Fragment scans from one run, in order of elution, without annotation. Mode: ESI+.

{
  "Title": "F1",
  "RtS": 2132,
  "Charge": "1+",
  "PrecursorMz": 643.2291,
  "msms": {"252.2554": 2,"264.1034": 3,"273.8174": 20,"284.0765": 4,"448.4478": 2,"565.1951": 4,"593.1898": 4,"611.2028": 3,"625.2182": 100,"626.2216": 31}
}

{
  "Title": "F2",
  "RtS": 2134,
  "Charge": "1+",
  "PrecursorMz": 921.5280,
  "msms": {"273.0520": 4,"273.8177": 4,"448.4428": 3,"625.2188": 95,"626.2247": 5,"643.2292": 100,"644.2325": 12,"645.7571": 4,"903.5145": 86,"904.5197": 5}
}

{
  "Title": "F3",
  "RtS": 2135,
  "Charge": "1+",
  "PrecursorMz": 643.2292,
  "msms": {"252.2572": 4,"266.0692": 4,"273.0493": 4,"273.8170": 8,"284.0773": 4,"448.4589": 4,"565.1964": 4,"611.2068": 3,"625.2188": 100,"626.2224": 11}
}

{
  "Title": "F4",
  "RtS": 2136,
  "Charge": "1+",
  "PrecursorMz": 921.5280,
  "msms": {"273.8175": 14,"625.2192": 88,"626.2224": 30,"643.2296": 100,"644.2322": 32,"645.2255": 5,"645.7783": 3,"806.2411": 2,"903.5146": 84,"904.5175": 45}
}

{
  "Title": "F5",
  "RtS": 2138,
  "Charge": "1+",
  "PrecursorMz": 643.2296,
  "msms": {"273.8173": 18,"284.0772": 4,"317.6976": 3,"448.4594": 4,"448.9577": 2,"547.7316": 3,"565.1995": 3,"611.1948": 3,"625.2187": 100,"626.2218": 32}
}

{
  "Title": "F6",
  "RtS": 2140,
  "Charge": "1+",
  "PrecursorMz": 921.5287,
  "msms": {"273.8177": 14,"448.4672": 4,"625.2188": 90,"626.2222": 4,"643.2291": 100,"644.2333": 11,"645.7930": 3,"842.0432": 2,"903.5143": 81,"904.5154": 6}
}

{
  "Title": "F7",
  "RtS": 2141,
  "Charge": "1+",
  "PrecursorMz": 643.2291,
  "msms": {"252.2695": 4,"273.0519": 5,"273.8180": 6,"284.0772": 4,"448.4748": 5,"565.2027": 7,"593.1931": 5,"607.2571": 3,"625.2189": 100,"626.2220": 13}
}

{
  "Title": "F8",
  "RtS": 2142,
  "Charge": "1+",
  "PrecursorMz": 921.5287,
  "msms": {"273.8175": 13,"284.0789": 3,"625.2190": 85,"626.2226": 28,"643.2294": 100,"644.2324": 32,"645.2300": 4,"645.8057": 3,"903.5143": 84,"904.5177": 45}
}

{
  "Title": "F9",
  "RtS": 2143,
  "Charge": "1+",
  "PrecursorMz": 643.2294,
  "msms": {"264.1035": 3,"273.8175": 20,"284.0767": 4,"448.4635": 4,"565.1964": 4,"571.2913": 3,"593.1930": 3,"607.2551": 2,"625.2188": 100,"626.2221": 31}
}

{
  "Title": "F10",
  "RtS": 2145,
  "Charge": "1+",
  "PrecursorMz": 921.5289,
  "msms": {"252.2618": 3,"273.8177": 4,"284.0783": 3,"448.4646": 3,"625.2192": 91,"626.2221": 5,"643.2297": 100,"644.2333": 13,"903.5148": 90,"904.5190": 3}
}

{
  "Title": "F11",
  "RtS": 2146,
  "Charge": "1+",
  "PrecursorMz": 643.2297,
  "msms": {"252.2486": 3,"273.0507": 4,"273.8177": 8,"284.0781": 4,"448.4427": 4,"565.1994": 4,"593.1956": 5,"625.2191": 100,"626.2225": 10,"628.8939": 3}
}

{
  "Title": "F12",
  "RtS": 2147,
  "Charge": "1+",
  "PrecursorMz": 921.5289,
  "msms": {"273.8177": 12,"448.4506": 2,"625.2192": 89,"626.2227": 28,"643.2297": 100,"644.2332": 32,"645.2266": 4,"645.7687": 3,"903.5153": 87,"904.5181": 45}
}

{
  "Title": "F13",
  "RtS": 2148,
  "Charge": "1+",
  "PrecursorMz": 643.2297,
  "msms": {"252.2527": 3,"264.1030": 2,"273.8178": 19,"284.0780": 5,"448.4434": 3,"537.2878": 2,"565.2004": 4,"611.2045": 3,"625.2191": 100,"626.2220": 33}
}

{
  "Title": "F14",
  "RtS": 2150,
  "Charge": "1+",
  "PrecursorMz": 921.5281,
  "msms": {"264.1018": 3,"273.8172": 14,"448.4429": 2,"625.2184": 94,"626.2232": 5,"643.2289": 100,"644.2326": 15,"645.7574": 4,"903.5137": 88,"904.5136": 6}
}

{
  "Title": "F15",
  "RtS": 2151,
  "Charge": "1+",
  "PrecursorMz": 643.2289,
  "msms": {"264.1030": 3,"273.8174": 25,"284.0761": 3,"448.4461": 5,"547.7404": 3,"565.1995": 5,"593.1917": 4,"611.2017": 3,"625.2184": 100,"626.2203": 9}
}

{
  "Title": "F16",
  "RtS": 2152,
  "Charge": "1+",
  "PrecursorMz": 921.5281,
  "msms": {"273.8173": 3,"284.0773": 2,"448.4609": 3,"625.2186": 90,"626.2219": 33,"643.2291": 100,"644.2323": 33,"645.2258": 5,"903.5143": 87,"904.5167": 47}
}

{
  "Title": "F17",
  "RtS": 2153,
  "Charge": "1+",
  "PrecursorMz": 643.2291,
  "msms": {"221.2813": 2,"266.0117": 3,"273.8172": 18,"284.0772": 4,"373.1403": 2,"547.7342": 3,"611.2061": 3,"625.2184": 100,"625.8956": 2,"626.2214": 35}
}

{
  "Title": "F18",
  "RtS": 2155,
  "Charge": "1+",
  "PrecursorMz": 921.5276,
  "msms": {"272.9128": 3,"273.0493": 3,"273.8175": 4,"625.2188": 96,"626.2216": 4,"643.2292": 100,"644.2332": 14,"645.7806": 3,"903.5144": 93,"904.5165": 3}
}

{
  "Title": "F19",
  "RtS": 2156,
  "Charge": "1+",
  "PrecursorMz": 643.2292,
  "msms": {"264.1022": 3,"266.0522": 3,"273.8175": 22,"284.0771": 4,"448.4724": 3,"565.1963": 5,"593.1982": 3,"611.2058": 3,"625.2186": 100,"626.2214": 14}
}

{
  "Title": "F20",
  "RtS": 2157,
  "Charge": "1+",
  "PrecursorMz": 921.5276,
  "msms": {"273.8173": 13,"448.4703": 3,"625.2186": 89,"626.2220": 29,"643.2292": 100,"644.2322": 33,"645.2274": 4,"645.8041": 2,"903.5142": 92,"904.5173": 45}
}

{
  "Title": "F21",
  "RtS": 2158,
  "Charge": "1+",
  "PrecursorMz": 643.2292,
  "msms": {"264.1033": 3,"273.8175": 21,"284.0772": 3,"448.4602": 5,"452.1809": 2,"549.2000": 3,"565.1943": 5,"611.2010": 5,"625.2184": 100,"626.2222": 26}
}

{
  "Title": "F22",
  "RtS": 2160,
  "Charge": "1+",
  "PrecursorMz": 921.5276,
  "msms": {"273.8177": 12,"625.2194": 86,"626.2225": 32,"643.2297": 100,"644.2328": 34,"645.2288": 4,"645.8083": 2,"651.8480": 2,"903.5153": 84,"904.5181": 45}
}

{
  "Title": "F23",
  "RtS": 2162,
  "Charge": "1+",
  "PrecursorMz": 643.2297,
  "msms": {"252.2673": 3,"264.1037": 3,"273.8176": 18,"284.0782": 3,"448.4758": 4,"565.1989": 4,"593.1936": 3,"594.1962": 3,"625.2194": 100,"626.2226": 33}
}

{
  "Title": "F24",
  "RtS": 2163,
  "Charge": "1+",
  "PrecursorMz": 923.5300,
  "msms": {"273.8175": 23,"625.2194": 34,"626.2231": 71,"627.2173": 49,"643.2301": 37,"644.2329": 71,"645.2277": 57,"645.7922": 5,"904.5179": 100,"905.5147": 69}
}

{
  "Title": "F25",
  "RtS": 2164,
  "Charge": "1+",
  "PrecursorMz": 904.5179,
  "msms": {"252.2677": 5,"264.1051": 5,"273.8177": 37,"284.0773": 5,"448.4762": 10,"625.2194": 53,"626.2225": 100,"627.2150": 29,"645.8029": 9,"704.7867": 4}
}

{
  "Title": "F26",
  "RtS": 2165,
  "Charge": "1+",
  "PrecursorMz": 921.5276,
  "msms": {"273.8178": 14,"284.0772": 3,"625.2191": 92,"626.2225": 33,"643.2294": 100,"644.2325": 32,"645.2244": 4,"645.8171": 3,"903.5145": 89,"904.5178": 48}
}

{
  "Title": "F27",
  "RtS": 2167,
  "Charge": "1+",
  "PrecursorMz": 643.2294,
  "msms": {"264.1026": 3,"273.8174": 17,"284.0780": 3,"448.4809": 3,"565.1994": 5,"593.1920": 4,"607.2549": 2,"611.2053": 3,"625.2188": 100,"626.2224": 28}
}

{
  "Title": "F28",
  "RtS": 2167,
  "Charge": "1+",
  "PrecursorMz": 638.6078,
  "msms": {"272.7508": 4,"273.0509": 5,"273.1262": 3,"273.8172": 7,"283.2621": 71,"284.0776": 4,"284.2650": 10,"311.2935": 100,"312.2967": 16,"448.4734": 4}
}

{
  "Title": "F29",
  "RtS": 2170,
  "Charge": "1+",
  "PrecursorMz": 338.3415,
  "msms": {"149.1324": 5,"254.2465": 6,"268.2618": 5,"273.0542": 5,"273.8179": 7,"284.0768": 5,"303.3035": 61,"304.3069": 7,"321.3140": 100,"322.3173": 12}
}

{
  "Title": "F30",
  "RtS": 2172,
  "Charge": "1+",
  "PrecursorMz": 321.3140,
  "msms": {"181.0578": 6,"209.1156": 6,"225.1629": 7,"252.2720": 9,"264.1028": 9,"266.0656": 6,"273.8174": 59,"284.0771": 9,"302.2507": 7,"303.3034": 100}
}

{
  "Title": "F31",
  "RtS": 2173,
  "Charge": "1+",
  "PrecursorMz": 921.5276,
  "msms": {"273.0506": 3,"273.8183": 5,"284.0775": 3,"625.2190": 94,"626.2220": 33,"643.2294": 100,"644.2321": 32,"645.2246": 6,"903.5146": 87,"904.5176": 50}
}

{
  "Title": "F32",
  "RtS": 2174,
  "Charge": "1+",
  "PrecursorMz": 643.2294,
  "msms": {"264.1022": 3,"273.8174": 18,"284.0765": 3,"448.4698": 5,"537.3216": 3,"565.1971": 5,"593.1941": 5,"611.2016": 3,"625.2188": 100,"626.2221": 30}
}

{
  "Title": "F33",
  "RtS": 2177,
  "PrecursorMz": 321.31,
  "msms": {"200.1672": 3,"233.1355": 3,"233.2247": 4,"246.8854": 3,"252.2684": 4,"273.8174": 34,"284.0761": 6,"294.2222": 4,"296.7003": 4,"303.3036": 100}
}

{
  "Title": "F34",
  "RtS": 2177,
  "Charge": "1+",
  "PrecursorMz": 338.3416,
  "msms": {"212.2000": 5,"226.2159": 6,"240.2312": 7,"254.2467": 6,"268.2629": 5,"273.8176": 12,"303.3035": 69,"304.3070": 19,"321.3139": 100,"322.3174": 31}
}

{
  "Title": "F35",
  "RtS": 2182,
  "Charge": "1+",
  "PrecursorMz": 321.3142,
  "msms": {"138.1000": 4,"176.0899": 5,"189.8814": 4,"202.9200": 4,"252.2570": 7,"264.1031": 5,"273.8176": 43,"284.0786": 6,"303.3039": 100,"307.8100": 5}
}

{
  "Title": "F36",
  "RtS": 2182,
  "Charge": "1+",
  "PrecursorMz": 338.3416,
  "msms": {"149.1325": 4,"212.2003": 6,"226.2161": 6,"254.2477": 6,"268.2632": 5,"273.8177": 16,"303.3038": 64,"304.3071": 19,"321.3142": 100,"322.3175": 24}
}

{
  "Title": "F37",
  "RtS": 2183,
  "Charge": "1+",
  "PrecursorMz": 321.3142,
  "msms": {"157.8140": 7,"186.8330": 7,"208.9996": 7,"252.2552": 10,"264.1030": 11,"273.8179": 68,"284.0772": 8,"292.6779": 7,"303.3037": 100,"304.3070": 13}
}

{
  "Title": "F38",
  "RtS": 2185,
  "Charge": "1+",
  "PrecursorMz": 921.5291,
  "msms": {"273.8175": 15,"284.0767": 2,"448.4510": 3,"625.2191": 100,"626.2214": 5,"643.2294": 99,"644.2324": 13,"645.7696": 3,"903.5145": 90,"904.5170": 5}
}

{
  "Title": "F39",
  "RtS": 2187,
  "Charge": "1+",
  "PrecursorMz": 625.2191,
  "msms": {"272.1144": 7,"273.0515": 13,"273.1213": 6,"273.8177": 13,"284.0786": 7,"448.4659": 9,"549.2023": 37,"565.1978": 100,"575.1816": 23,"593.1923": 58}
}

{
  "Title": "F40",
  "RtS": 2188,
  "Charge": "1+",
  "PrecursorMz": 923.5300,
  "msms": {"273.8174": 22,"625.2194": 31,"626.2228": 65,"627.2166": 47,"643.2301": 29,"644.2325": 76,"645.2269": 55,"645.7848": 5,"904.5182": 100,"905.5151": 71}
}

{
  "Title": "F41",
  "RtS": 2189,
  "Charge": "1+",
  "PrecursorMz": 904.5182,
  "msms": {"264.1034": 6,"273.8177": 37,"284.0776": 6,"448.4545": 8,"625.2189": 56,"626.2226": 100,"627.2159": 24,"645.7789": 10,"806.2524": 5,"842.0183": 5}
}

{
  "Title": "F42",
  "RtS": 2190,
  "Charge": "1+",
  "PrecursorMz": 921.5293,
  "msms": {"252.2556": 2,"273.8176": 15,"284.0778": 2,"448.4543": 3,"625.2191": 100,"626.2222": 3,"643.2297": 98,"644.2325": 11,"903.5149": 95,"904.5172": 6}
}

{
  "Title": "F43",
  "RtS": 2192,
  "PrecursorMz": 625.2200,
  "msms": {"273.8177": 51,"284.0765": 9,"448.4740": 12,"519.1971": 7,"547.1797": 6,"549.2034": 35,"565.1978": 100,"566.1988": 7,"575.1818": 24,"593.1924": 65}
}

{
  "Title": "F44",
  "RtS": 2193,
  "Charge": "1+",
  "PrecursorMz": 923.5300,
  "msms": {"273.0502": 6,"273.8170": 7,"625.2188": 28,"626.2226": 71,"627.2170": 44,"643.2297": 29,"644.2328": 67,"645.2271": 50,"904.5176": 100,"905.5151": 65}
}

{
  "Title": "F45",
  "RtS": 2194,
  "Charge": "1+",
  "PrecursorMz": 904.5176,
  "msms": {"252.2669": 6,"264.1046": 5,"273.8178": 35,"284.0769": 6,"448.4731": 8,"625.2190": 52,"626.2227": 100,"627.2163": 24,"645.7974": 8,"788.7413": 5}
}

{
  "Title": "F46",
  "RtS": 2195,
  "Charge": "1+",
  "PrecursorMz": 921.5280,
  "msms": {"273.8173": 15,"284.0773": 3,"448.4635": 3,"625.2192": 100,"626.2241": 4,"643.2294": 100,"644.2324": 13,"645.7804": 4,"903.5145": 96,"904.5177": 6}
}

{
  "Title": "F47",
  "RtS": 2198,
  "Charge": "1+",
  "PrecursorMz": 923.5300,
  "msms": {"273.8176": 21,"448.4483": 5,"625.2192": 35,"626.2225": 61,"627.2168": 50,"643.2296": 35,"644.2323": 74,"645.2269": 55,"904.5175": 100,"905.5148": 63}
}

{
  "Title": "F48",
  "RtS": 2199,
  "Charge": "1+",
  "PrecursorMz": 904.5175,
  "msms": {"273.8174": 39,"284.0771": 6,"448.4564": 9,"625.2189": 54,"626.2223": 100,"627.2161": 27,"645.7769": 9,"651.8471": 5,"817.6237": 4,"842.0337": 9}
}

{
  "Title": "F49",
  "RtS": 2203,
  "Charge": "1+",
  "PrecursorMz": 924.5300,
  "msms": {"273.0512": 8,"273.8171": 9,"626.2231": 18,"627.2169": 71,"628.2195": 24,"644.2324": 17,"645.2278": 84,"646.2302": 23,"905.5157": 100,"906.5170": 40}
}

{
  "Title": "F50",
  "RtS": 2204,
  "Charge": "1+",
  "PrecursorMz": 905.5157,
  "msms": {"252.2542": 7,"273.8177": 44,"284.0771": 8,"448.4512": 8,"625.2191": 6,"626.2219": 25,"627.2173": 100,"628.2197": 12,"645.7693": 9,"842.0549": 7}
}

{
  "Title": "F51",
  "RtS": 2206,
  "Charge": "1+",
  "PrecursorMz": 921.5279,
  "msms": {"273.8174": 13,"448.4619": 3,"625.2186": 92,"626.2222": 34,"643.2291": 100,"644.2319": 36,"645.2249": 4,"645.7847": 3,"903.5140": 93,"904.5172": 55}
}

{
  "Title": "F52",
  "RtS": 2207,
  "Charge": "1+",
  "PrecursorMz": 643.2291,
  "msms": {"214.9162": 2,"252.2578": 3,"273.8177": 19,"284.0770": 3,"448.4554": 4,"565.1990": 3,"607.2545": 2,"611.1949": 3,"625.2188": 100,"626.2223": 30}
}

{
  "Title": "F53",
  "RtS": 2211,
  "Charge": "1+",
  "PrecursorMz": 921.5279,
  "msms": {"273.8174": 13,"448.4294": 3,"625.2192": 91,"626.2223": 30,"643.2297": 100,"644.2328": 33,"645.2245": 3,"645.7387": 3,"903.5147": 92,"904.5179": 44}
}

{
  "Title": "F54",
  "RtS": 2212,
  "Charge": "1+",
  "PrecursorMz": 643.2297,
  "msms": {"264.1046": 3,"273.8178": 19,"284.0787": 4,"448.4290": 5,"454.5186": 2,"565.1960": 4,"593.1917": 4,"611.2023": 4,"625.2191": 100,"626.2220": 34}
}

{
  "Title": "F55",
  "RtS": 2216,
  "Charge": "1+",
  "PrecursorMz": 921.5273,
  "msms": {"273.8177": 12,"448.4324": 3,"625.2189": 93,"626.2220": 33,"643.2296": 100,"644.2324": 34,"645.2274": 4,"645.7426": 2,"903.5146": 92,"904.5176": 54}
}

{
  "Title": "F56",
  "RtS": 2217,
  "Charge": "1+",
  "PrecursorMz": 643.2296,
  "msms": {"264.1033": 3,"273.8174": 18,"284.0782": 4,"448.4311": 4,"547.7266": 3,"565.1958": 3,"593.1930": 3,"611.2023": 3,"625.2190": 100,"626.2222": 26}
}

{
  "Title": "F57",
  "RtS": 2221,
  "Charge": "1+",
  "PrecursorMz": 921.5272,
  "msms": {"273.0515": 3,"273.8174": 3,"448.4394": 3,"625.2194": 90,"626.2225": 35,"643.2297": 100,"644.2327": 32,"645.2265": 4,"903.5149": 99,"904.5181": 51}
}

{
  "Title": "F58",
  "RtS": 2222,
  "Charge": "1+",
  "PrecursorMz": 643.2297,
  "msms": {"252.2517": 4,"273.8175": 19,"284.0779": 4,"448.4477": 3,"563.0261": 2,"565.1980": 5,"593.1897": 3,"611.2050": 4,"625.2192": 100,"626.2221": 29}
}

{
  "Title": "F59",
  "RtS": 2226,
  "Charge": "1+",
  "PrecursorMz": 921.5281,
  "msms": {"252.2578": 3,"273.0521": 4,"273.8185": 5,"625.2190": 98,"626.2236": 4,"643.2296": 100,"644.2334": 11,"645.7812": 3,"903.5144": 94,"904.5162": 6}
}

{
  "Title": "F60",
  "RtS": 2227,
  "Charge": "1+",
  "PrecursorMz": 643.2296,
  "msms": {"252.2553": 4,"264.1023": 3,"265.9586": 3,"273.8175": 23,"284.0775": 4,"448.4510": 4,"593.1896": 3,"624.5175": 3,"625.2189": 100,"626.2209": 9}
}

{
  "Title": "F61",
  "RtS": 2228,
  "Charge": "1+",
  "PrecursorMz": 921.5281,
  "msms": {"273.8176": 12,"448.4476": 2,"625.2191": 96,"626.2222": 37,"643.2296": 100,"644.2328": 35,"645.2263": 5,"645.7674": 3,"903.5146": 94,"904.5176": 50}
}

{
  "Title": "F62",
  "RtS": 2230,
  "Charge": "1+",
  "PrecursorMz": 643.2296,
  "msms": {"272.8098": 3,"273.0516": 5,"273.8173": 4,"284.0771": 3,"448.4466": 4,"565.1990": 4,"593.1928": 4,"611.2004": 3,"625.2189": 100,"626.2219": 32}
}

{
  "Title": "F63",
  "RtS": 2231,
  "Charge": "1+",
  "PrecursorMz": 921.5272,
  "msms": {"273.8176": 13,"284.0777": 3,"448.4476": 3,"625.2191": 100,"626.2217": 4,"643.2296": 98,"644.2327": 8,"645.7641": 3,"903.5146": 90,"904.5225": 4}
}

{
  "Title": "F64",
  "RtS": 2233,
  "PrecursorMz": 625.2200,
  "msms": {"264.1049": 8,"266.0179": 6,"266.0943": 9,"273.8176": 44,"284.0779": 9,"448.4656": 7,"549.2033": 39,"565.1978": 100,"575.1819": 26,"593.1928": 70}
}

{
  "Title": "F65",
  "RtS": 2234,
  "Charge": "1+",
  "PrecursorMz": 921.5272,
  "msms": {"273.8175": 12,"448.4580": 2,"625.2192": 94,"626.2225": 33,"643.2298": 100,"644.2325": 33,"645.2272": 3,"645.7828": 3,"903.5151": 95,"904.5183": 52}
}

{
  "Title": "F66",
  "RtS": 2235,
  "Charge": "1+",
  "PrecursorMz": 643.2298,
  "msms": {"252.2626": 3,"273.8177": 19,"284.0798": 4,"448.4716": 3,"565.1965": 5,"593.1940": 5,"625.2192": 100,"626.2226": 32}
}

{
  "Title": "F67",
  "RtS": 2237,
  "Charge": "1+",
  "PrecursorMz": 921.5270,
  "msms": {"273.8177": 14,"284.0782": 3,"448.4686": 3,"625.2188": 98,"626.2222": 3,"643.2292": 100,"644.2338": 9,"645.7918": 3,"903.5144": 97,"904.5184": 3}
}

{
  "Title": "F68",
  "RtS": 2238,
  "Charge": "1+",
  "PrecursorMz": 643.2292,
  "msms": {"252.2581": 5,"266.0435": 3,"273.8175": 23,"284.0773": 4,"448.4591": 4,"565.1995": 4,"593.1955": 4,"611.2028": 3,"625.2190": 100,"626.2203": 9}
}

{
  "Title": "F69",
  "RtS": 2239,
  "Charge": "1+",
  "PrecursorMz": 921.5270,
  "msms": {"273.8176": 12,"284.0778": 3,"448.4665": 3,"625.2189": 92,"626.2223": 34,"643.2294": 100,"644.2328": 29,"645.2268": 4,"903.5146": 92,"904.5175": 50}
}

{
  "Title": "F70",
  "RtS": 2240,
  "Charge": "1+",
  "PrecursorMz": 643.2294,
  "msms": {"272.7999": 3,"272.9002": 4,"273.0507": 4,"273.8172": 5,"284.0786": 4,"448.4540": 4,"593.1929": 3,"611.2055": 4,"625.2188": 100,"626.2219": 28}
}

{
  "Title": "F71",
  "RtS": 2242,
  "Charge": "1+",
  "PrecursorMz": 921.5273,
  "msms": {"273.8177": 14,"284.0765": 2,"448.4648": 3,"625.2189": 100,"626.2238": 4,"643.2292": 99,"644.2318": 12,"645.7908": 3,"903.5141": 95,"904.5159": 5}
}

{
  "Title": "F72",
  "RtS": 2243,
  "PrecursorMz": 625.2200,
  "msms": {"252.2630": 8,"273.8174": 54,"284.0771": 10,"448.4676": 12,"519.1935": 7,"547.7212": 7,"549.2036": 49,"565.1981": 100,"575.1817": 23,"593.1931": 81}
}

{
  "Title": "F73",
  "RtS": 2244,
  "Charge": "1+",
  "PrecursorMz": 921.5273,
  "msms": {"273.8175": 13,"625.2189": 92,"626.2220": 32,"643.2294": 100,"644.2325": 32,"645.2227": 2,"645.7958": 3,"903.5145": 96,"904.5173": 51}
}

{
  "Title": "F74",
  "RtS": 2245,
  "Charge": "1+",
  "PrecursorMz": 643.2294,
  "msms": {"252.2703": 3,"266.0268": 3,"273.8174": 20,"284.0776": 4,"448.4794": 4,"565.1987": 4,"593.1937": 4,"611.2037": 5,"625.2187": 100,"626.2217": 34}
}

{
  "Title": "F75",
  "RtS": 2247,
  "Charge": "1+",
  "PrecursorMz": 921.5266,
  "msms": {"264.1039": 3,"273.8175": 15,"448.4788": 3,"625.2189": 100,"626.2231": 3,"643.2294": 84,"644.2319": 9,"645.8114": 3,"903.5148": 97,"904.5165": 2}
}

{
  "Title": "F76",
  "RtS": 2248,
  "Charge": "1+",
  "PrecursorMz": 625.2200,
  "msms": {"252.2682": 6,"266.0598": 7,"273.8177": 52,"284.0768": 9,"443.7473": 6,"448.4779": 8,"549.2026": 34,"565.1978": 100,"575.1821": 27,"593.1921": 74}
}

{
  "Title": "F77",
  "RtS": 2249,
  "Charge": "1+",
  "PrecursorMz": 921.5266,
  "msms": {"273.8173": 14,"284.0779": 2,"625.2191": 95,"626.2224": 39,"643.2295": 99,"644.2321": 29,"645.2269": 4,"903.5146": 100,"904.5172": 50}
}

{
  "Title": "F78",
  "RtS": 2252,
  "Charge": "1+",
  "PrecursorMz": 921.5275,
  "msms": {"273.8170": 13,"284.0779": 3,"547.7211": 3,"625.2189": 100,"626.2209": 4,"643.2292": 90,"644.2325": 12,"645.7834": 3,"903.5146": 93,"904.5196": 6}
}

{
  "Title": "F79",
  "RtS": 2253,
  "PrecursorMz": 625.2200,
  "msms": {"252.2606": 7,"273.8172": 47,"284.0767": 9,"448.4627": 9,"519.1945": 7,"549.2032": 32,"565.1979": 100,"566.2039": 8,"575.1825": 25,"593.1929": 62}
}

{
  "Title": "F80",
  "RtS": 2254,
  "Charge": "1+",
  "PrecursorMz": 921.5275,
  "msms": {"273.0516": 3,"273.8172": 4,"448.4598": 3,"625.2189": 98,"626.2224": 35,"643.2292": 100,"644.2328": 31,"645.2250": 4,"903.5145": 97,"904.5176": 50}
}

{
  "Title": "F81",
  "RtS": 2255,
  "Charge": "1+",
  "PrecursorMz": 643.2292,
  "msms": {"252.2562": 3,"272.7220": 2,"272.9365": 6,"273.0516": 5,"273.8179": 5,"448.4549": 3,"547.7263": 2,"611.2035": 3,"625.2188": 100,"626.2227": 29}
}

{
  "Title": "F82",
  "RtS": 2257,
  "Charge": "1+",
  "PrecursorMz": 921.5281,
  "msms": {"273.8170": 15,"284.0776": 3,"625.2185": 98,"626.2250": 4,"643.2290": 94,"644.2327": 8,"645.7917": 3,"842.0415": 3,"903.5138": 100,"904.5202": 6}
}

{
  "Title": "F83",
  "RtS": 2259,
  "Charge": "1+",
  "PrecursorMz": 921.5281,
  "msms": {"273.8174": 16,"625.2186": 98,"626.2218": 36,"643.2289": 100,"644.2321": 28,"645.2255": 5,"645.7935": 3,"651.8607": 3,"903.5142": 97,"904.5176": 53}
}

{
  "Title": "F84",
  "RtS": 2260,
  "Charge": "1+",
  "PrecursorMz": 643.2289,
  "msms": {"242.1081": 3,"252.2652": 3,"264.1017": 3,"273.8173": 24,"284.0777": 3,"448.4688": 4,"565.2018": 4,"611.2059": 4,"625.2184": 100,"626.2209": 30}
}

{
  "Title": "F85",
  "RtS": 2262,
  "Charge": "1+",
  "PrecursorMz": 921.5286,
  "msms": {"273.8174": 20,"448.5030": 4,"625.2190": 96,"626.2233": 6,"641.2181": 3,"643.2294": 92,"644.2332": 12,"645.8387": 3,"903.5147": 100,"904.5169": 11}
}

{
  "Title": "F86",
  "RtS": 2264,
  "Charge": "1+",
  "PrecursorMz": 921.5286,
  "msms": {"273.8175": 21,"625.2187": 94,"626.2220": 37,"643.2297": 100,"644.2328": 36,"645.2241": 7,"645.8183": 4,"903.5143": 98,"904.5172": 55,"905.5252": 4}
}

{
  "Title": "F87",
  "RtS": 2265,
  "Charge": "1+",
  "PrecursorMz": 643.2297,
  "msms": {"252.2761": 4,"264.1025": 4,"273.8177": 32,"284.0777": 6,"349.8229": 4,"448.4912": 7,"565.2004": 6,"593.1935": 5,"625.2191": 100,"626.2226": 32}
}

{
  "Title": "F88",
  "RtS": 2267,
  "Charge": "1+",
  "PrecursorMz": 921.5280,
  "msms": {"272.2876": 5,"273.8175": 6,"625.2192": 92,"626.2219": 9,"641.2137": 7,"643.2296": 100,"644.2326": 13,"645.8109": 5,"903.5146": 95,"904.5200": 10}
}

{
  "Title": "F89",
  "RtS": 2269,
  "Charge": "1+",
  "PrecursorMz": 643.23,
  "msms": {"252.2626": 5,"266.0739": 6,"270.3216": 4,"273.0552": 5,"273.8184": 42,"284.0798": 6,"448.4655": 8,"472.2713": 5,"625.2208": 100,"626.2253": 18}
}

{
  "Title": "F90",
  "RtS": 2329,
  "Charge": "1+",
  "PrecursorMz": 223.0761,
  "msms": {"119.0273": 2,"137.0389": 88,"149.0231": 12,"160.0548": 25,"160.9766": 8,"177.0338": 5,"177.0545": 26,"177.0700": 100,"200.9723": 3,"218.0965": 11}
}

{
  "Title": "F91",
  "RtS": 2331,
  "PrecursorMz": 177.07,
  "msms": {"119.0281": 2,"137.0388": 100,"149.0233": 18,"160.0548": 21,"177.0702": 5}
}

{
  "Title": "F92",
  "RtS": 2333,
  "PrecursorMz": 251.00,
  "msms": {"98.9842": 76,"155.8178": 2,"158.1823": 2,"169.9693": 2,"174.9920": 100,"216.0191": 3,"229.8756": 2,"241.7599": 2}
}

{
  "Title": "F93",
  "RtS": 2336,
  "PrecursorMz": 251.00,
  "msms": {"56.9992": 2,"98.9843": 79,"138.9261": 3,"174.9922": 100,"214.9071": 2,"216.0182": 2}
}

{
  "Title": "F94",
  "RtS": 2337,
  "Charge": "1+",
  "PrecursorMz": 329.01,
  "msms": {"98.9843": 15,"174.9921": 33,"176.9892": 15,"251.0001": 54,"252.0036": 8,"252.9971": 100,"273.8182": 9}
}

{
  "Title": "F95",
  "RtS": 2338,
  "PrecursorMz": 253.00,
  "msms": {"63.0721": 4,"64.9280": 4,"71.9457": 3,"98.9842": 100,"146.1650": 4,"162.1716": 4,"170.8207": 4,"174.9921": 68,"176.9891": 66,"193.9662": 4}
}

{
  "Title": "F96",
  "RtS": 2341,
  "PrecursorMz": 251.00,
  "msms": {"98.9842": 80,"150.8518": 2,"174.9920": 100,"193.0024": 2}
}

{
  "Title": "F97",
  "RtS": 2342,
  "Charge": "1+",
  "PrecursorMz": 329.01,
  "msms": {"98.9842": 15,"174.9921": 31,"176.9890": 17,"251.0000": 51,"252.0034": 7,"252.9969": 100,"273.8180": 9}
}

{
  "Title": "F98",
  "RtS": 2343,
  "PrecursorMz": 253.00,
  "msms": {"67.0051": 3,"98.9843": 100,"116.9936": 3,"160.0269": 4,"174.9922": 64,"175.9952": 4,"176.9892": 70,"177.1727": 3,"186.0338": 3,"238.0238": 4}
}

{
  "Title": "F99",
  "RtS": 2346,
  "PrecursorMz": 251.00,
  "msms": {"67.9106": 2,"98.9843": 76,"174.9922": 100,"230.0608": 2}
}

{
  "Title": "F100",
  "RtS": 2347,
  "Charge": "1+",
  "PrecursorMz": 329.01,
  "msms": {"98.9843": 14,"174.9922": 33,"176.9891": 16,"251.0001": 55,"252.0034": 8,"252.9971": 100,"273.8178": 8}
}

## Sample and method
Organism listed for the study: Bacteria
Instrument: LTQ Orbitrap
Preparation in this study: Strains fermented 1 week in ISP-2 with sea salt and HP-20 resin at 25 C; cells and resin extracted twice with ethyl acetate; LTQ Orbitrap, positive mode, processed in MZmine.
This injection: material: fermentation extract (cells and resin, ethyl acetate); strain: isolate KP043; method: LTQ Orbitrap positive mode; medium: ISP-2 broth with sea salt
Title: Using molecular networking for microbial secondary metabolite bioprocessing
Tags: Actinomycetes, Bacillus
Repository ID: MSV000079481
